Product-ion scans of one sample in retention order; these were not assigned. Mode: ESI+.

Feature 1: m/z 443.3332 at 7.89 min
peak_list:
- [443.333, 100]
- [435.204, 13]
- [375.000, 12]
- [356.289, 11]
- [337.235, 12]
- [242.175, 15]
- [161.138, 11]
- [138.916, 13]
- [114.116, 11]
- [86.102, 11]

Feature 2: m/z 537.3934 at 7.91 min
peak_list:
- [537.393, 100]
- [391.275, 5]
- [367.192, 4]
- [280.232, 5]
- [198.137, 4]
- [185.118, 5]
- [184.076, 15]
- [176.993, 5]
- [163.036, 4]
- [133.045, 4]

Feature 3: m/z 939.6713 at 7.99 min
peak_list:
- [540.393, 7]
- [539.398, 15]
- [538.397, 34]
- [537.394, 100]
- [526.281, 3]
- [441.234, 3]
- [425.265, 24]
- [425.214, 5]
- [401.266, 4]
- [301.081, 3]

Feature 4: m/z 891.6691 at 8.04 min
peak_list:
- [540.396, 4]
- [539.392, 15]
- [538.396, 41]
- [538.143, 3]
- [537.393, 100]
- [515.254, 4]
- [475.181, 4]
- [401.270, 9]
- [380.250, 3]
- [374.244, 3]

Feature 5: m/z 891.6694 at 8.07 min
peak_list:
- [538.390, 19]
- [537.467, 23]
- [537.393, 68]
- [517.238, 16]
- [515.261, 44]
- [513.171, 21]
- [475.190, 32]
- [413.277, 16]
- [402.265, 23]
- [401.265, 100]

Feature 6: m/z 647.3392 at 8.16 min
peak_list:
- [647.340, 100]
- [527.385, 10]
- [347.195, 53]
- [342.183, 10]
- [293.173, 9]
- [287.163, 11]
- [189.088, 10]
- [132.107, 15]
- [131.094, 10]
- [118.050, 11]

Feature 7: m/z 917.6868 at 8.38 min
peak_list:
- [540.391, 9]
- [539.396, 12]
- [538.394, 49]
- [537.394, 100]
- [522.176, 7]
- [420.285, 6]
- [405.337, 7]
- [405.293, 8]
- [403.282, 13]
- [322.892, 6]

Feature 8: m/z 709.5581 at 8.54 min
peak_list:
- [380.285, 30]
- [379.282, 100]
- [377.304, 7]
- [354.270, 37]
- [353.266, 98]
- [352.254, 6]
- [351.251, 16]
- [350.272, 9]
- [350.221, 5]
- [349.215, 5]

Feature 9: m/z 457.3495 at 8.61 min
peak_list:
- [457.347, 100]
- [385.312, 10]
- [323.285, 10]
- [267.106, 11]
- [199.005, 10]
- [193.987, 9]
- [185.126, 12]
- [179.096, 11]
- [155.016, 9]
- [123.089, 11]

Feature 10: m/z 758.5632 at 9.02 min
peak_list:
- [401.258, 9]
- [243.285, 17]
- [242.285, 63]
- [234.984, 10]
- [189.109, 9]
- [185.075, 19]
- [184.076, 100]
- [155.110, 10]
- [124.045, 19]
- [123.089, 11]

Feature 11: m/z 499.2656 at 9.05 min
peak_list:
- [499.267, 100]
- [459.281, 11]
- [377.054, 12]
- [313.147, 11]
- [239.100, 13]
- [183.122, 11]
- [163.118, 11]
- [148.062, 13]
- [142.945, 22]
- [109.110, 12]

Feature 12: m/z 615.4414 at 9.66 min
peak_list:
- [615.443, 100]
- [365.290, 16]
- [300.977, 10]
- [245.122, 10]
- [243.842, 10]
- [203.106, 10]
- [193.044, 10]
- [184.887, 11]
- [166.106, 10]
- [138.908, 10]

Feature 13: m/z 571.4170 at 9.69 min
peak_list:
- [571.418, 100]
- [511.506, 14]
- [397.409, 14]
- [371.163, 14]
- [353.267, 14]
- [289.143, 15]
- [249.122, 13]
- [233.032, 14]
- [224.021, 15]
- [122.943, 14]

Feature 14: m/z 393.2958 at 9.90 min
peak_list:
- [391.280, 15]
- [281.184, 13]
- [184.075, 12]
- [166.099, 13]
- [150.029, 41]
- [149.133, 12]
- [149.099, 12]
- [149.027, 100]
- [125.063, 13]
- [86.108, 12]

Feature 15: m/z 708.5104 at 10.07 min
peak_list:
- [664.453, 38]
- [663.448, 75]
- [609.403, 16]
- [608.391, 49]
- [607.390, 92]
- [552.333, 32]
- [551.329, 100]
- [496.270, 23]
- [495.268, 72]
- [439.209, 17]

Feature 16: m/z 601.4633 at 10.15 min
peak_list:
- [601.465, 100]
- [599.429, 13]
- [436.436, 16]
- [334.237, 17]
- [189.131, 14]
- [184.901, 15]
- [169.197, 14]
- [120.057, 13]
- [113.060, 13]
- [109.068, 14]

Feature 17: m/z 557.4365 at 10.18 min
peak_list:
- [557.439, 100]
- [497.260, 10]
- [483.299, 10]
- [271.162, 10]
- [223.099, 10]
- [198.081, 9]
- [192.015, 10]
- [190.907, 16]
- [132.111, 10]
- [85.107, 10]

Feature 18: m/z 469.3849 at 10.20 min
peak_list:
- [469.386, 100]
- [397.124, 9]
- [332.017, 10]
- [297.206, 9]
- [211.084, 11]
- [179.149, 10]
- [155.110, 9]
- [151.152, 9]
- [129.063, 9]
- [87.055, 12]

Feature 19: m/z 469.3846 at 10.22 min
peak_list:
- [469.383, 100]
- [431.253, 7]
- [426.227, 8]
- [297.083, 8]
- [254.250, 8]
- [250.262, 8]
- [224.104, 9]
- [162.913, 13]
- [109.108, 7]
- [86.121, 9]

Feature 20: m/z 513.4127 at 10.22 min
peak_list:
- [513.412, 100]
- [510.279, 17]
- [297.072, 16]
- [265.102, 16]
- [256.999, 16]
- [199.123, 16]
- [173.103, 19]
- [137.099, 18]
- [133.091, 19]
- [121.105, 17]

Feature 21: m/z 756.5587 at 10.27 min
peak_list:
- [756.557, 100]
- [607.395, 18]
- [429.126, 14]
- [421.313, 12]
- [400.920, 13]
- [372.165, 14]
- [303.195, 15]
- [247.237, 13]
- [184.076, 24]
- [108.107, 13]

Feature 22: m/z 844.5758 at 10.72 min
peak_list:
- [844.578, 100]
- [349.257, 31]
- [273.187, 25]
- [244.172, 28]
- [233.211, 27]
- [233.175, 27]
- [186.128, 37]
- [175.137, 42]
- [157.109, 27]
- [117.097, 77]

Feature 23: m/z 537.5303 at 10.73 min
peak_list:
- [453.785, 10]
- [371.158, 13]
- [337.804, 9]
- [300.308, 10]
- [299.308, 14]
- [291.812, 11]
- [283.282, 17]
- [282.280, 100]
- [281.293, 10]
- [158.973, 8]

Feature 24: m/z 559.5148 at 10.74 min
peak_list:
- [559.514, 100]
- [557.479, 21]
- [557.442, 18]
- [516.847, 21]
- [515.315, 17]
- [501.409, 16]
- [376.071, 16]
- [312.686, 16]
- [147.087, 16]
- [80.955, 15]

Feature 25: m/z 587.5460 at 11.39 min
peak_list:
- [587.543, 100]
- [585.508, 18]
- [565.387, 22]
- [364.242, 20]
- [363.192, 19]
- [311.292, 19]
- [307.178, 18]
- [305.063, 22]
- [121.000, 18]
- [85.931, 18]

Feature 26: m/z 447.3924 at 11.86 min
peak_list:
- [445.406, 27]
- [445.320, 16]
- [445.240, 100]
- [445.121, 14]
- [400.247, 18]
- [274.870, 17]
- [273.146, 16]
- [217.084, 15]
- [135.008, 14]
- [80.957, 14]

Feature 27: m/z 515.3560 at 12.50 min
peak_list:
- [515.359, 100]
- [356.805, 14]
- [290.072, 16]
- [209.074, 16]
- [184.989, 17]
- [182.978, 18]
- [176.072, 14]
- [175.053, 19]
- [117.119, 14]
- [109.106, 14]

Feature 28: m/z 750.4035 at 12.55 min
peak_list:
- [712.369, 26]
- [711.475, 20]
- [711.376, 94]
- [710.380, 100]
- [709.375, 62]
- [482.980, 18]
- [442.194, 17]
- [341.964, 19]
- [162.996, 19]
- [107.975, 28]

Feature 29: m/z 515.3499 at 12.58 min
peak_list:
- [515.354, 100]
- [513.515, 19]
- [513.418, 23]
- [405.293, 14]
- [283.259, 22]
- [256.280, 19]
- [256.262, 19]
- [228.139, 17]
- [163.007, 18]
- [156.141, 16]

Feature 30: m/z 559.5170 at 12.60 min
peak_list:
- [559.516, 100]
- [557.499, 22]
- [535.120, 19]
- [289.154, 20]
- [284.991, 20]
- [252.876, 21]
- [218.918, 20]
- [216.929, 27]
- [146.991, 19]
- [90.979, 20]

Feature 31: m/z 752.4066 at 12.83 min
peak_list:
- [712.374, 36]
- [711.381, 52]
- [710.383, 45]
- [709.379, 100]
- [709.234, 16]
- [539.340, 14]
- [221.254, 15]
- [174.937, 13]
- [109.110, 17]
- [106.959, 13]

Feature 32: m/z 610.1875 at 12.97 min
peak_list:
- [357.070, 59]
- [356.073, 40]
- [355.070, 100]
- [299.068, 30]
- [286.010, 34]
- [285.011, 31]
- [283.319, 29]
- [282.313, 81]
- [240.092, 28]
- [239.097, 49]

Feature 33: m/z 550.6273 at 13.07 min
peak_list:
- [550.627, 100]
- [465.334, 10]
- [415.248, 12]
- [352.652, 13]
- [276.931, 10]
- [224.107, 10]
- [176.066, 11]
- [161.021, 11]
- [158.969, 11]
- [133.093, 16]

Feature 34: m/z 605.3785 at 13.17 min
peak_list:
- [603.441, 7]
- [603.393, 7]
- [539.393, 22]
- [538.508, 7]
- [538.391, 49]
- [537.389, 100]
- [392.286, 6]
- [380.459, 7]
- [343.126, 6]
- [200.956, 9]

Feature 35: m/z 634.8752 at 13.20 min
peak_list:
- [383.030, 8]
- [371.168, 8]
- [363.932, 10]
- [227.956, 14]
- [226.952, 100]
- [224.012, 8]
- [170.973, 8]
- [158.968, 19]
- [118.095, 8]
- [117.097, 9]

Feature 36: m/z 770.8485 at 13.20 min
peak_list:
- [554.340, 14]
- [537.390, 14]
- [498.898, 19]
- [430.915, 35]
- [362.925, 73]
- [294.941, 23]
- [226.952, 100]
- [158.968, 24]
- [135.005, 16]
- [125.115, 14]

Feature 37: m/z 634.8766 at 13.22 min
peak_list:
- [319.305, 9]
- [298.029, 11]
- [246.141, 8]
- [227.952, 8]
- [226.952, 100]
- [224.277, 10]
- [158.969, 24]
- [107.058, 10]
- [90.998, 10]
- [90.984, 9]

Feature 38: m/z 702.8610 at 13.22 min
peak_list:
- [537.394, 15]
- [362.926, 20]
- [354.854, 11]
- [294.938, 20]
- [250.801, 11]
- [226.953, 100]
- [216.926, 14]
- [190.101, 27]
- [184.075, 19]
- [87.045, 12]

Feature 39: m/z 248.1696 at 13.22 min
peak_list:
- [184.081, 14]
- [149.133, 12]
- [149.093, 12]
- [148.118, 10]
- [148.093, 29]
- [125.098, 13]
- [124.092, 100]
- [116.155, 13]
- [107.087, 14]
- [107.066, 29]

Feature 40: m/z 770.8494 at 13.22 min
peak_list:
- [539.391, 12]
- [537.398, 21]
- [498.896, 15]
- [431.915, 14]
- [430.911, 12]
- [362.925, 39]
- [294.938, 13]
- [242.925, 12]
- [226.953, 100]
- [158.968, 17]

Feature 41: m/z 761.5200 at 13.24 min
peak_list:
- [537.393, 30]
- [248.119, 19]
- [247.118, 100]
- [226.954, 15]
- [216.923, 15]
- [185.079, 13]
- [184.075, 59]
- [159.111, 10]
- [158.967, 13]
- [124.043, 46]

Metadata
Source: Mus musculus
Acquired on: maXis
Method: C18 reverse phase, ESI positive, maXis impact HD
Extract: methanol-water (7:3)
Material: duodenum tissue
Genotype: germ free
Data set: GF vs. SPF Mouse Duodenum
